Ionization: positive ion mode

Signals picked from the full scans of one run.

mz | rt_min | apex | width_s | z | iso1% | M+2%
699.306 | 10.38 | 1.3e2 | 3 | - | - | -
519.294 | 10.46 | 9.6e1 | 7 | - | - | -
520.254 | 10.52 | 6.0e1 | 3 | - | - | -
518.294 | 10.56 | 3.3e2 | 13 | 1 | 32 | -
353.255 | 10.66 | 1.6e2 | 12 | - | - | -
694.351 | 10.66 | 7.9e1 | 6 | - | - | -
519.300 | 10.66 | 7.0e1 | 6 | - | - | -
699.311 | 10.67 | 1.4e2 | 13 | - | - | -
694.359 | 10.67 | 7.1e1 | 12 | - | - | -
476.252 | 10.74 | 1.1e2 | 27 | 1 | 30 | -
277.209 | 10.88 | 1.2e2 | 3 | - | - | -
277.209 | 11.03 | 1.6e2 | 11 | - | - | -
158.963 | 11.16 | 6.4e1 | 26 | - | - | -
333.230 | 11.20 | 1.2e2 | 13 | 1 | 26 | -
479.271 | 11.30 | 8.1e1 | 11 | - | - | -
520.308 | 11.34 | 9.1e2 | 14 | 1 | 32 | -
158.967 | 11.39 | 6.3e1 | 5 | - | - | -
479.269 | 11.41 | 8.0e1 | 5 | - | - | -
353.257 | 11.43 | 8.2e1 | 13 | - | - | -
522.268 | 11.44 | 1.2e2 | 6 | - | - | -
335.244 | 11.49 | 6.8e1 | 8 | - | - | -
478.268 | 11.55 | 3.3e2 | 14 | 1 | 26 | 7
335.248 | 11.59 | 1.0e2 | 7 | - | - | -
353.255 | 11.67 | 1.3e2 | 13 | - | - | -
537.269 | 11.67 | 8.2e1 | 10 | - | - | -
279.225 | 11.70 | 7.1e1 | 8 | - | - | -
454.273 | 12.18 | 8.0e1 | 11 | - | - | -
496.312 | 12.23 | 2.7e2 | 10 | 1 | 35 | -
522.321 | 12.31 | 1.3e2 | 4 | 1 | 35 | -
522.324 | 12.52 | 9.4e1 | 10 | - | - | -
337.259 | 13.01 | 7.5e1 | 13 | - | - | -
337.263 | 13.02 | 6.9e1 | 5 | - | - | -
311.246 | 13.43 | 1.3e2 | 3 | - | - | -
184.986 | 13.45 | 6.4e1 | 25 | - | - | -
447.230 | 13.61 | 9.6e1 | 13 | 1 | 29 | -
312.250 | 13.64 | 7.5e1 | 4 | - | - | -
505.224 | 13.67 | 1.3e2 | 17 | - | - | -
465.239 | 13.69 | 1.4e2 | 7 | - | - | -
447.225 | 13.70 | 9.8e1 | 16 | - | - | -
311.247 | 13.71 | 3.5e2 | 19 | 1 | 25 | -
539.159 | 13.71 | 8.5e1 | 13 | - | - | -
184.985 | 13.83 | 7.8e1 | 15 | - | - | -
184.983 | 14.13 | 7.1e1 | 4 | - | - | -
184.987 | 14.16 | 7.5e1 | 29 | - | - | -
141.981 | 14.25 | 6.2e1 | 5 | - | - | -
143.966 | 14.36 | 7.7e1 | 5 | - | - | -
100.515 | 14.38 | 6.2e1 | 10 | - | - | -
184.987 | 14.49 | 7.5e1 | 11 | - | - | -
184.985 | 14.67 | 7.8e1 | 6 | - | - | -
465.237 | 14.73 | 1.6e2 | 31 | 1 | 28 | -
447.226 | 14.77 | 1.5e2 | 13 | 1 | 29 | -
539.157 | 14.80 | 6.8e1 | 16 | - | - | -
505.226 | 14.82 | 1.2e2 | 27 | 1 | 30 | -
313.263 | 14.82 | 8.5e1 | 6 | - | - | -
539.164 | 14.82 | 6.9e1 | 13 | - | - | -
141.986 | 14.87 | 6.6e1 | 5 | - | - | -
243.882 | 14.87 | 6.8e1 | 21 | - | - | -
507.245 | 14.91 | 7.9e1 | 9 | - | - | -
184.986 | 14.93 | 1.1e2 | 16 | - | - | -
140.997 | 14.95 | 7.1e1 | 9 | - | - | -
243.882 | 15.03 | 9.6e1 | 13 | - | - | -
184.985 | 15.05 | 1.4e2 | 15 | - | - | -
112.019 | 15.10 | 4.4e2 | 52 | - | - | -
141.986 | 15.10 | 9.2e1 | 9 | - | - | -
143.964 | 15.11 | 1.3e2 | 35 | - | - | -
186.981 | 15.11 | 6.9e1 | 38 | - | - | -
100.514 | 15.14 | 2.2e2 | 45 | - | - | -
113.020 | 15.14 | 8.8e1 | 44 | - | - | -
243.884 | 15.14 | 8.1e1 | 2 | - | - | -
111.020 | 15.15 | 8.1e2 | 61 | - | - | -
140.998 | 15.16 | 9.6e1 | 16 | - | - | -
141.985 | 15.18 | 1.0e2 | 24 | - | - | -
112.522 | 15.21 | 9.5e1 | 45 | - | - | -
243.882 | 15.21 | 8.1e1 | 8 | - | - | -
139.992 | 15.25 | 1.9e2 | 53 | - | - | -
799.470 | 15.26 | 7.8e1 | 11 | - | - | -
471.311 | 15.28 | 6.3e1 | 7 | - | - | -
111.525 | 15.30 | 1.5e2 | 47 | - | - | -
559.095 | 15.31 | 7.1e1 | 6 | - | - | -
507.240 | 15.33 | 1.7e2 | 30 | - | - | -
184.986 | 15.33 | 1.1e2 | 20 | - | - | -
313.261 | 15.34 | 8.9e1 | 8 | - | - | -
566.523 | 15.34 | 6.7e1 | 9 | - | - | -
427.281 | 15.36 | 6.7e1 | 11 | - | - | -
140.998 | 15.37 | 8.9e1 | 29 | - | - | -
243.878 | 15.39 | 6.6e1 | 8 | - | - | -
550.501 | 15.39 | 6.3e1 | 6 | - | - | -
536.484 | 15.44 | 6.8e1 | 11 | - | - | -
566.522 | 15.48 | 6.0e1 | 5 | - | - | -
143.963 | 15.50 | 9.5e1 | 20 | - | - | -
507.238 | 15.51 | 1.0e2 | 4 | - | - | -
606.556 | 15.51 | 6.2e1 | 11 | - | - | -
552.511 | 15.53 | 7.3e1 | 8 | - | - | -
594.552 | 15.54 | 6.3e1 | 4 | - | - | -
594.561 | 15.59 | 6.5e1 | 5 | - | - | -
406.314 | 15.59 | 6.0e1 | 7 | - | - | -
141.986 | 15.60 | 6.8e1 | 15 | - | - | -
144.985 | 15.60 | 6.1e1 | 19 | - | - | -
564.511 | 15.61 | 7.3e1 | 6 | - | - | -
540.517 | 15.63 | 7.2e1 | 18 | - | - | -
